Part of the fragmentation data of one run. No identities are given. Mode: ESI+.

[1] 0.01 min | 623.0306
125.9975 21;
144.0023 18;
168.0057 18;
248.9769 19;
270.0369 19;
278.8758 20;
288.9490 19;
290.9381 20;
331.9627 19;
393.9699 44;
411.9730 22;
455.9770 20;
473.9930 18;
477.9940 50;
494.0071 26;
540.0031 72;
558.0192 55;
623.0305 100

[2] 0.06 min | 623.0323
123.9975 19;
227.9248 17;
287.9514 24;
290.9376 17;
329.9475 22;
331.9485 24;
371.9584 17;
394.9824 18;
395.9729 17;
412.0056 18;
413.9738 26;
426.0270 19;
455.9891 23;
477.7878 24;
477.9874 35;
540.0095 100;
558.0192 17;
623.0269 87

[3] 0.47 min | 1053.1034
132.1043 21;
169.0984 5;
204.0632 9;
306.0574 8;
306.1026 8;
579.4886 7;
922.0068 100;
922.1910 6;
923.0151 32;
924.0237 10

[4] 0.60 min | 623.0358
159.1014 21;
248.9180 20;
269.9575 19;
272.9328 19;
291.9285 14;
311.9422 16;
352.9340 18;
354.9352 16;
393.9877 18;
401.4024 21;
415.9686 27;
455.9873 21;
475.9945 25;
477.9870 44;
540.0080 59;
540.0834 14;
558.0120 36;
623.0313 100

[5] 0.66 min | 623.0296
125.9914 34;
189.0860 20;
289.9488 37;
291.9946 16;
306.0799 17;
329.9617 31;
354.9359 24;
393.9641 54;
433.9734 20;
455.9908 29;
475.9825 32;
477.9926 30;
479.0156 19;
540.0070 100;
541.0032 19;
558.0117 37;
559.0128 19;
623.0298 71

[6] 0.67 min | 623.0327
152.0554 19;
155.0826 23;
192.0760 19;
290.9303 25;
331.9520 29;
353.9539 22;
393.9696 35;
414.9597 20;
415.9698 28;
455.9882 27;
475.9919 44;
477.9891 55;
540.0043 100;
540.0917 35;
540.9995 29;
558.0095 55;
559.0165 24;
623.0317 61

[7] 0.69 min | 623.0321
71.9934 23;
136.0597 22;
174.0364 22;
228.9680 22;
245.9443 24;
246.9210 22;
289.9955 25;
332.0764 36;
345.0334 25;
415.9686 41;
455.9811 27;
476.0013 40;
477.9910 68;
478.9902 27;
526.9514 25;
540.0043 100;
558.0871 22;
623.0361 75

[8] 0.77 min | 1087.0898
120.0800 6;
166.0838 12;
188.0669 7;
204.0467 9;
290.0850 4;
291.0561 12;
306.0590 8;
922.0111 100;
922.1409 4;
923.0149 19;
924.0192 7

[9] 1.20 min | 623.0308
99.9996 13;
185.0326 13;
193.9967 12;
274.9388 12;
285.9542 14;
333.9552 13;
393.9705 26;
413.9750 18;
415.9722 15;
455.9896 19;
456.9972 12;
475.9989 13;
477.9908 28;
540.0076 74;
540.0687 18;
558.0143 25;
558.9870 19;
623.0317 100

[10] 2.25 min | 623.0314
185.9477 21;
224.1093 20;
270.9180 20;
279.0617 22;
331.9589 19;
351.9631 36;
393.9684 54;
414.9910 24;
446.4228 19;
457.9752 18;
475.9916 39;
477.9900 33;
540.0050 90;
541.0070 25;
542.3210 23;
558.0192 24;
585.7697 19;
623.0270 100

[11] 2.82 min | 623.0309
125.9930 19;
127.0842 18;
145.0968 19;
200.1131 20;
230.1396 17;
297.0757 21;
328.1746 17;
331.1594 18;
331.9557 17;
334.1541 18;
437.9749 18;
454.1079 18;
456.0005 19;
475.9911 19;
477.9947 41;
540.0060 56;
558.0167 28;
623.0300 100

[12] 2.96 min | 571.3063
132.0574 13;
133.0598 12;
136.0805 15;
159.0835 11;
169.1394 12;
185.0893 12;
197.1295 26;
198.1607 12;
206.9702 14;
212.1010 12;
215.1396 24;
216.1495 11;
228.0785 15;
230.1134 100;
231.1005 17;
243.1370 34;
258.1757 11;
288.1467 14

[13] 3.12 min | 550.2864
91.0572 9;
119.0518 15;
136.0767 54;
148.0837 7;
157.1343 14;
185.1301 15;
203.1039 100;
211.1404 14;
213.0859 7;
213.1261 7;
229.1532 8;
233.1281 10;
244.1324 15;
348.1586 6;
366.1744 15;
367.1578 6;
408.2290 7;
547.2804 7

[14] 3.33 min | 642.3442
118.0863 20;
130.8630 19;
136.0897 15;
155.1296 15;
187.1393 16;
198.0822 16;
210.0970 17;
226.1191 47;
228.1401 19;
230.1171 24;
327.1654 22;
355.1582 34;
356.1683 19;
357.1902 25;
386.1487 16;
455.2158 24;
472.2375 100;
502.1881 16

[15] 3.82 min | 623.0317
86.1081 22;
129.1037 20;
235.1055 26;
262.1224 24;
263.1022 37;
283.1409 19;
320.1187 38;
351.9639 19;
405.2119 23;
455.9830 25;
476.0013 31;
477.9883 41;
511.2361 23;
518.2932 32;
540.0020 100;
541.0126 22;
558.0187 33;
623.0316 74

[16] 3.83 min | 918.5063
173.0910 66;
181.0684 65;
189.0888 69;
202.1259 77;
294.1501 66;
319.1484 63;
337.1075 84;
367.1317 88;
369.7568 65;
399.0280 73;
462.2047 67;
487.2668 67;
524.2488 64;
746.1580 67;
770.4174 67;
867.4263 63;
900.5096 72;
918.5083 100

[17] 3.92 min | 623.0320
120.0800 56;
208.9627 26;
217.1332 29;
229.1532 26;
234.1467 26;
290.9239 24;
331.9560 28;
342.1890 25;
384.8457 25;
393.9593 33;
395.1900 24;
475.3012 25;
475.9922 27;
477.9836 48;
540.0093 100;
558.0287 40;
620.2037 30;
623.0333 88

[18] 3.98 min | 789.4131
129.0594 20;
141.1013 30;
157.0869 19;
174.1466 22;
215.1629 22;
216.1116 20;
217.1302 23;
233.1013 19;
258.1425 21;
320.1143 18;
417.1804 21;
432.1868 19;
474.2599 22;
534.0204 19;
573.3029 21;
601.3000 22;
719.3782 22;
789.4162 100

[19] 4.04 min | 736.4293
84.0449 11;
115.0925 15;
187.1172 15;
191.0623 12;
213.1229 100;
214.1264 18;
235.1486 11;
244.1243 12;
270.1454 13;
395.2297 14;
436.8239 12;
520.7781 12;
535.2391 11;
542.2938 13;
644.0135 20;
663.0323 12;
693.0677 11;
695.7864 13

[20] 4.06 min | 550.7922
87.1028 13;
120.0844 12;
132.0987 12;
136.0761 20;
168.1966 12;
185.1681 15;
198.1163 12;
230.1138 100;
231.1271 13;
235.1447 13;
252.1400 18;
337.2228 16;
360.2028 13;
366.2298 16;
380.2041 12;
385.0996 13;
443.1241 16;
492.1724 13

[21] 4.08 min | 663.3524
136.0737 24;
171.1470 27;
199.1446 27;
199.1792 14;
233.1308 18;
247.1242 16;
258.1121 14;
284.1976 14;
286.1352 14;
302.1494 100;
303.1529 28;
341.1749 16;
385.2048 29;
404.2511 15;
455.1170 14;
465.2122 33;
466.2103 16;
661.2314 14

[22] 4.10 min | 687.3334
80.8825 11;
185.0976 9;
186.0806 10;
212.1034 29;
217.0038 9;
229.1545 100;
230.1575 11;
235.1118 10;
288.1203 14;
325.1833 9;
326.1649 15;
344.1995 9;
440.2540 44;
441.2478 20;
461.0689 10;
535.2800 13;
535.7538 14;
554.3395 12

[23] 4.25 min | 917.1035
115.0859 64;
147.0840 83;
171.1223 75;
205.0956 73;
262.1171 61;
270.1352 61;
314.2737 71;
342.1887 78;
361.2065 100;
363.1661 71;
460.2665 64;
564.2348 70;
627.3323 63;
743.3751 67;
793.3563 80;
881.2568 65;
883.5538 63;
884.0502 63

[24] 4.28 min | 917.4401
348.1343 73;
350.1363 81;
374.1617 74;
477.2007 80;
480.2277 77;
483.1857 91;
502.2285 70;
522.2752 79;
564.2205 76;
596.2849 89;
620.3415 79;
711.8323 79;
795.2048 91;
803.8156 96;
812.4955 100;
866.9052 77;
913.4402 73;
914.5159 87

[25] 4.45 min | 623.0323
86.0982 19;
125.0088 20;
194.0799 16;
201.1183 16;
230.0462 20;
231.1128 17;
241.0836 16;
310.1504 19;
345.1443 18;
348.2003 25;
351.9636 18;
414.9642 29;
437.9626 16;
475.9991 46;
477.9984 16;
540.0052 61;
558.0167 64;
623.0371 100

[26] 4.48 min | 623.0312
115.0881 20;
129.1068 20;
167.0820 24;
168.0115 35;
203.1049 32;
249.9915 20;
274.9283 21;
330.1740 25;
372.9554 22;
408.2372 23;
458.1367 21;
476.0000 61;
477.9887 45;
491.0169 21;
540.0070 85;
553.2212 22;
558.0121 28;
623.0340 100

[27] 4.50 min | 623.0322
136.0790 22;
136.0990 22;
184.0846 20;
268.9862 25;
303.1016 23;
354.9481 20;
366.8421 22;
388.1946 20;
393.9826 28;
410.2355 20;
414.9536 25;
415.9683 29;
455.9873 49;
475.9827 37;
477.9892 41;
540.0049 58;
558.0181 46;
623.0330 100

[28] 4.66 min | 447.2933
115.9428 9;
120.0887 12;
163.1436 8;
165.0993 9;
172.9787 9;
198.1889 10;
207.0105 8;
210.8549 9;
216.1176 10;
229.1939 9;
263.2148 8;
274.1031 10;
286.1260 9;
308.2456 9;
393.2127 9;
399.3104 10;
445.2815 11;
447.2943 100

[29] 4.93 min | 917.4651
101.0720 76;
121.0884 82;
130.1025 81;
132.1008 69;
139.0604 71;
168.0650 76;
171.1066 77;
211.0799 67;
263.9634 69;
267.1769 100;
277.0828 83;
302.0921 65;
341.1223 65;
442.8600 69;
496.7202 65;
715.7363 79;
720.2797 74;
905.0433 96

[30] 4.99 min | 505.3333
115.0391 14;
124.1103 9;
180.9080 11;
190.1290 9;
198.1300 9;
206.0533 9;
213.0106 9;
245.1873 10;
248.1501 10;
251.9188 10;
275.0087 9;
310.1503 14;
320.2042 11;
324.8522 10;
338.8105 10;
357.2244 11;
472.2549 10;
505.3359 100

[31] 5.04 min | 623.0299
120.0823 31;
174.1022 16;
258.1537 20;
289.9495 23;
292.9301 20;
309.9372 17;
351.9656 23;
393.9779 20;
415.9773 27;
443.9655 18;
475.9910 21;
477.9905 47;
481.7893 18;
535.9659 16;
540.0018 58;
541.0011 18;
558.0038 36;
623.0361 100

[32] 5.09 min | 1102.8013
284.1635 5;
429.6985 4;
483.9433 4;
484.9267 6;
538.9104 5;
539.5748 5;
540.9155 29;
540.9840 4;
541.9150 7;
542.9103 24;
543.9189 9;
560.8969 38;
561.9059 11;
562.8959 100;
563.9000 17;
564.8954 38;
565.9009 6;
566.8845 6

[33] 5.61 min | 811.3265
123.9421 6;
169.1343 7;
282.1553 6;
319.2660 6;
336.7831 8;
409.1633 75;
410.1663 26;
411.9289 7;
412.1548 6;
425.0756 6;
425.1355 100;
426.1395 32;
426.2198 6;
427.1308 9;
427.1939 7;
469.1801 6;
499.0135 6;
554.9249 6

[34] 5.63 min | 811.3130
102.0757 2;
105.0728 2;
340.1952 3;
387.2244 2;
409.1622 12;
409.2422 3;
410.1712 5;
411.1828 3;
416.7317 2;
425.1362 100;
425.2114 4;
426.1385 24;
427.1372 22;
428.0323 3;
435.1177 2;
466.1624 3;
675.2854 2;
720.8457 2

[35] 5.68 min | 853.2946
122.0330 11;
131.0042 11;
141.9631 10;
233.0801 9;
244.9571 9;
356.2445 9;
364.7021 12;
387.1890 11;
409.1622 100;
410.1692 27;
424.2028 9;
426.1128 11;
463.1064 12;
467.1326 17;
573.2849 10;
627.9450 9;
773.0297 9;
808.0002 16

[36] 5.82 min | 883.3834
129.1012 11;
224.1242 11;
262.1032 11;
286.0586 14;
297.1272 12;
297.1615 12;
382.1014 14;
453.1883 100;
454.1983 24;
454.2467 13;
455.1988 11;
551.4929 11;
577.1227 13;
613.0608 17;
665.0960 11;
759.0007 12;
793.1271 14;
798.9937 11

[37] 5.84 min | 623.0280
91.9206 37;
185.9560 39;
283.2985 43;
287.9480 34;
288.9912 35;
336.9875 36;
390.0264 43;
393.9760 33;
415.9763 77;
449.1068 41;
453.1262 37;
453.1846 53;
455.9911 38;
457.9815 42;
540.0020 88;
541.0143 37;
558.0142 89;
623.0356 100

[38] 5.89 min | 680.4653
102.8683 46;
120.0776 31;
148.0570 48;
172.9889 37;
263.0048 31;
287.1485 44;
335.1502 35;
359.2896 41;
391.0038 34;
409.1682 36;
425.2839 36;
454.1795 35;
491.0210 39;
501.8898 36;
538.3466 34;
591.4163 39;
622.1100 39;
680.4623 100

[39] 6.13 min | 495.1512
98.9788 13;
135.0070 12;
162.9255 13;
163.1158 12;
181.8105 10;
184.0743 12;
197.1969 9;
199.1502 10;
200.0348 11;
250.1807 11;
269.7047 13;
304.1207 9;
313.1056 12;
339.0307 9;
376.3922 10;
437.1948 100;
437.8385 11;
438.1984 53

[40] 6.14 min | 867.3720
152.0430 3;
267.1606 3;
296.0693 4;
308.7585 4;
330.8231 3;
344.0187 4;
351.1415 4;
386.3328 4;
437.1939 13;
438.1965 6;
439.1888 5;
453.1680 100;
453.2457 7;
454.1699 23;
455.1664 15;
456.1683 10;
457.1721 4;
798.0890 4

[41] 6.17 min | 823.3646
104.1038 10;
107.0901 9;
183.8418 6;
384.9231 6;
409.1589 6;
416.2440 9;
429.0058 6;
437.1908 100;
437.2578 10;
438.1981 11;
439.2065 15;
489.1197 7;
639.0862 7;
656.0164 7;
693.9948 8;
712.1340 10;
725.5591 8;
749.0215 6

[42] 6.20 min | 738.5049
142.9619 12;
199.1779 9;
203.0540 11;
233.1833 8;
247.2428 10;
321.1688 11;
437.1923 100;
438.1931 16;
438.2745 9;
439.2143 10;
493.2263 9;
497.8283 9;
498.7734 9;
596.1057 9;
619.0454 8;
625.0493 9;
683.4609 9;
738.5084 18

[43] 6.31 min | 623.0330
114.0604 28;
115.0433 24;
129.0526 24;
224.1599 24;
289.9467 24;
349.2110 24;
373.1590 23;
393.9786 31;
394.9487 22;
395.9567 24;
409.1576 30;
413.9834 45;
455.9751 37;
475.9919 27;
519.9930 25;
540.0074 100;
558.0213 84;
623.0315 93

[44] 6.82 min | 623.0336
165.0022 24;
247.9967 24;
264.2671 21;
393.9711 33;
413.9771 68;
415.9795 33;
416.9568 25;
455.9842 22;
475.9884 30;
477.9879 62;
478.9904 26;
480.0103 24;
540.0018 45;
540.9932 22;
558.0100 42;
559.0248 30;
602.5536 23;
623.0337 100

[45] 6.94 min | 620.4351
75.9646 39;
89.0595 44;
145.0634 49;
170.0031 42;
180.0746 38;
221.1402 46;
233.7753 42;
277.2073 48;
289.9512 52;
341.3018 48;
391.9753 43;
476.0009 83;
477.9873 77;
480.3539 44;
525.2457 39;
540.0101 71;
558.0111 100;
612.2728 41

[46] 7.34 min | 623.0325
152.0749 34;
163.1155 23;
269.9458 23;
282.2754 23;
291.9436 24;
415.9700 33;
416.9668 27;
434.9724 27;
439.4447 27;
455.9750 37;
466.2330 25;
476.0205 24;
477.9865 31;
478.9843 37;
483.3941 23;
540.0016 100;
558.0237 39;
623.0369 80

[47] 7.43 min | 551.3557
86.0945 10;
142.0697 11;
150.0740 17;
184.0734 15;
185.0907 13;
193.0483 9;
199.1049 14;
224.1391 10;
255.1504 10;
307.1819 11;
317.2410 14;
337.8051 14;
433.2412 10;
445.2393 10;
463.2354 12;
489.2920 20;
538.8040 10;
551.3536 100

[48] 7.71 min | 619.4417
123.1202 40;
140.9986 37;
151.0495 35;
184.0695 41;
204.9789 35;
242.2857 34;
258.1118 42;
265.2794 33;
279.1547 33;
290.9305 35;
314.9402 40;
317.2126 41;
331.9508 47;
393.9689 33;
520.0201 31;
540.0089 94;
558.0123 55;
619.4414 100

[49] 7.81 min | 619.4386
125.0021 24;
126.0555 19;
140.9607 20;
142.9525 23;
149.0942 19;
163.0571 20;
184.0780 20;
292.9191 19;
310.0243 18;
321.2404 85;
322.2426 41;
413.9888 22;
415.9762 19;
440.2243 19;
449.3761 18;
477.9872 31;
558.0176 29;
619.4377 100

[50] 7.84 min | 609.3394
104.1080 7;
155.0159 7;
164.9306 6;
184.0730 23;
222.8908 8;
239.2321 6;
256.8168 5;
258.1277 7;
264.2023 5;
264.3090 7;
351.2495 5;
425.4003 6;
467.3816 8;
471.2314 5;
506.5502 7;
548.5323 5;
607.3203 5;
609.3374 100

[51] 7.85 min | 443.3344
89.0615 10;
109.1052 13;
119.0865 10;
149.1329 9;
164.0027 14;
198.8665 11;
209.0947 12;
226.9182 11;
283.2631 12;
301.2910 9;
326.0211 9;
327.1562 10;
340.3208 14;
342.3331 9;
398.3135 7;
424.3407 13;
426.8516 9;
443.3327 100

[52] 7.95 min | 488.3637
86.0982 14;
150.1396 20;
183.9822 15;
184.9541 13;
191.0812 18;
194.1905 16;
199.0151 16;
243.0876 12;
248.2064 12;
286.1626 13;
300.2912 13;
308.9017 15;
310.0172 13;
334.9685 25;
361.2707 16;
445.2558 13;
482.5486 15;
488.3607 100

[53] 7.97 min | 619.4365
90.0698 48;
163.0343 45;
164.9562 46;
203.1163 46;
229.9647 59;
243.2458 72;
264.2671 50;
272.9851 56;
300.8599 50;
320.2184 48;
411.9851 55;
413.9877 62;
477.9952 56;
481.3787 51;
540.0091 73;
558.0143 51;
570.2523 49;
619.4384 100

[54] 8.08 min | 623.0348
119.0798 21;
127.0840 22;
162.0507 19;
173.0254 23;
184.0777 22;
196.8670 21;
234.1765 21;
264.2734 50;
266.2123 23;
282.2782 29;
439.4186 25;
478.1386 23;
540.0078 38;
548.8901 27;
592.1026 20;
604.5974 25;
605.5768 25;
623.0273 100

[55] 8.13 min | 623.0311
157.0294 43;
173.0218 47;
178.9694 41;
226.0386 48;
273.2050 41;
274.9261 38;
277.1355 34;
291.9517 43;
329.9539 50;
330.9929 39;
354.8012 37;
413.9803 40;
439.4210 36;
477.9968 41;
519.9941 39;
620.8564 37;
621.3073 39;
623.0305 100

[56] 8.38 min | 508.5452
81.0684 13;
107.0840 14;
108.0881 14;
124.1102 11;
136.0562 13;
138.0517 11;
152.0602 12;
179.8694 13;
181.9521 13;
184.0728 14;
199.0487 11;
204.0834 11;
284.2939 15;
405.2104 12;
451.3376 17;
452.3445 12;
475.4133 14;
508.5422 100

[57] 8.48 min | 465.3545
123.1222 16;
140.0721 13;
163.1102 13;
186.9463 11;
202.1031 11;
227.0677 12;
279.8988 9;
311.2940 42;
328.3227 12;
336.1553 9;
353.2353 14;
354.2310 9;
363.8252 13;
368.3511 45;
369.3559 15;
394.3677 11;
418.3028 9;
465.3576 100

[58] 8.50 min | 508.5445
89.0614 9;
125.0843 9;
137.0561 10;
144.0692 11;
152.1214 10;
163.1154 9;
166.1198 9;
238.2584 11;
242.2825 9;
258.2906 9;
282.3153 10;
297.1133 10;
375.2506 10;
419.2468 9;
451.2867 9;
451.3332 12;
473.3265 10;
508.5453 100

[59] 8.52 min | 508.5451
98.9845 9;
102.0917 9;
109.1032 7;
139.0907 9;
165.0941 10;
184.0739 8;
239.1461 8;
254.2843 10;
256.2597 7;
256.2820 9;
256.3106 10;
283.2563 8;
284.3006 17;
293.6833 8;
299.3344 8;
313.3195 7;
431.2739 7;
508.5455 100

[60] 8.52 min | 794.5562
94.0751 19;
106.0355 19;
155.0060 22;
184.0754 100;
277.2169 19;
367.1471 19;
466.3526 19;
535.4287 29;
605.5521 25;
617.5118 29;
651.5290 27;
652.5374 31;
653.5670 24;
658.4329 20;
667.4973 19;
668.5145 19;
680.5486 21;
738.5542 25

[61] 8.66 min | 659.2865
89.0614 10;
131.0359 10;
136.0573 8;
152.0797 8;
154.1606 8;
184.0684 8;
219.0817 9;
224.0347 9;
240.8488 8;
495.2543 8;
508.3814 8;
582.2431 8;
586.6258 9;
637.2989 9;
640.3033 11;
644.3337 8;
657.1761 9;
659.2852 100

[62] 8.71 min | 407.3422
86.1001 14;
104.1039 10;
124.9988 12;
125.0153 11;
145.1065 9;
172.1324 11;
182.0818 17;
184.0740 49;
195.0907 23;
208.1586 9;
225.0922 10;
264.2699 21;
267.0402 9;
284.9398 9;
352.3939 10;
366.3473 9;
393.0938 9;
407.3420 100

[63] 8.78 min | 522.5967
86.0982 15;
106.0887 12;
149.0601 10;
235.2458 10;
270.3230 16;
272.3253 11;
297.9431 10;
334.1359 13;
341.6630 11;
377.2866 12;
383.3531 11;
405.2785 11;
426.4082 14;
502.3267 12;
504.5345 10;
520.2648 11;
520.5602 11;
522.5957 100

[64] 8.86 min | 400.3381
60.0242 14;
120.0821 14;
125.0009 16;
183.7990 18;
184.0723 100;
185.0754 18;
217.1326 16;
247.2428 18;
264.2673 28;
264.3166 15;
265.2712 19;
266.2673 15;
300.1535 14;
335.1724 17;
338.8252 14;
345.2328 17;
360.3118 20;
380.2889 16

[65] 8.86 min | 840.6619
184.0737 100;
185.0759 13;
206.1646 9;
208.0011 9;
264.2682 10;
513.2091 9;
577.5210 19;
578.5227 14;
579.5347 10;
601.5148 13;
630.6028 10;
656.5901 14;
724.4897 16;
780.5714 13;
780.6135 11;
781.5862 9;
782.5748 16;
783.5693 13

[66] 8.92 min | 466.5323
93.0675 13;
137.1354 13;
184.0740 12;
186.0372 11;
199.0546 11;
214.2629 10;
242.2919 10;
264.2833 13;
282.0417 14;
311.2857 12;
315.2473 14;
344.2179 10;
349.3151 11;
370.3421 16;
441.3553 10;
463.2055 11;
464.2114 11;
466.5353 100

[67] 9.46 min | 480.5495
85.0976 8;
106.0743 10;
123.1178 8;
143.9140 9;
151.1080 9;
175.1235 9;
182.2041 12;
184.0791 8;
191.0041 9;
202.1115 8;
254.2819 10;
264.2634 8;
284.2923 8;
286.2362 8;
382.9327 8;
456.4825 11;
478.3081 8;
480.5456 100

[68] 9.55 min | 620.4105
161.1184 28;
166.0941 41;
175.1420 30;
188.1086 31;
204.0889 30;
236.1031 30;
264.2738 100;
265.2759 33;
340.3633 29;
377.8116 39;
429.2942 30;
435.2746 29;
499.3680 32;
540.0234 30;
604.5967 94;
617.4949 44;
618.3574 34;
620.4148 75

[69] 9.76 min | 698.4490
87.0454 11;
126.0622 8;
145.0891 8;
168.9784 11;
184.0738 100;
184.1102 8;
200.1206 10;
204.1346 10;
236.1277 10;
242.2794 9;
261.1660 10;
316.1972 15;
553.5156 8;
582.4402 8;
655.1367 9;
685.5651 10;
696.6287 9;
698.4466 11

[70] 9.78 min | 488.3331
127.1538 7;
166.0892 8;
210.1108 8;
282.1453 7;
361.1929 88;
361.2421 7;
362.2000 13;
417.2561 100;
417.4543 8;
417.9499 7;
418.2556 32;
437.2433 7;
473.3173 67;
474.3234 20;
475.3228 8;
485.7984 7;
486.3180 7;
488.3379 12

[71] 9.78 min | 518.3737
111.1203 6;
153.1334 7;
173.0388 5;
191.0567 6;
250.0703 7;
270.3151 5;
305.1308 27;
306.1307 21;
338.6607 5;
351.3131 6;
361.1920 100;
362.1994 23;
377.3024 5;
417.2556 31;
418.2645 12;
473.3270 8;
515.3604 6;
516.3574 19

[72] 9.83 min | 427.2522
86.0670 18;
164.9859 34;
166.9855 18;
179.0013 100;
180.0012 22;
180.9832 31;
194.9971 64;
197.0135 46;
198.9900 25;
213.0061 36;
214.9862 33;
215.9847 24;
229.0009 33;
247.0150 22;
247.0622 25;
248.0636 22;
425.4489 17;
427.2514 43

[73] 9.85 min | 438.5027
91.0574 9;
98.9866 12;
114.0372 9;
149.0264 9;
183.1315 7;
188.9825 8;
200.1990 9;
201.0650 8;
214.2514 10;
276.2334 6;
294.3176 12;
353.2684 9;
362.3337 7;
372.8024 9;
396.2499 8;
402.3710 6;
431.8154 9;
438.5036 100

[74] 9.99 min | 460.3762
99.0517 14;
127.0708 13;
129.0006 10;
179.0333 12;
282.6895 10;
305.2338 9;
321.2328 11;
351.2867 12;
411.3356 10;
411.3719 13;
414.2030 11;
415.3608 11;
418.3300 52;
418.4048 14;
419.3278 19;
445.4698 11;
458.2729 17;
460.3741 100

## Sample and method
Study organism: Homo sapiens
Instrument: maXis
Preparation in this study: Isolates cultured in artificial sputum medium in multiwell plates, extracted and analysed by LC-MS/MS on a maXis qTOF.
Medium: artificial sputum medium
Material: culture
Data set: CF Strains ASM Media
Keywords: Cystic Fibrosis, isolates, pathogen
Repository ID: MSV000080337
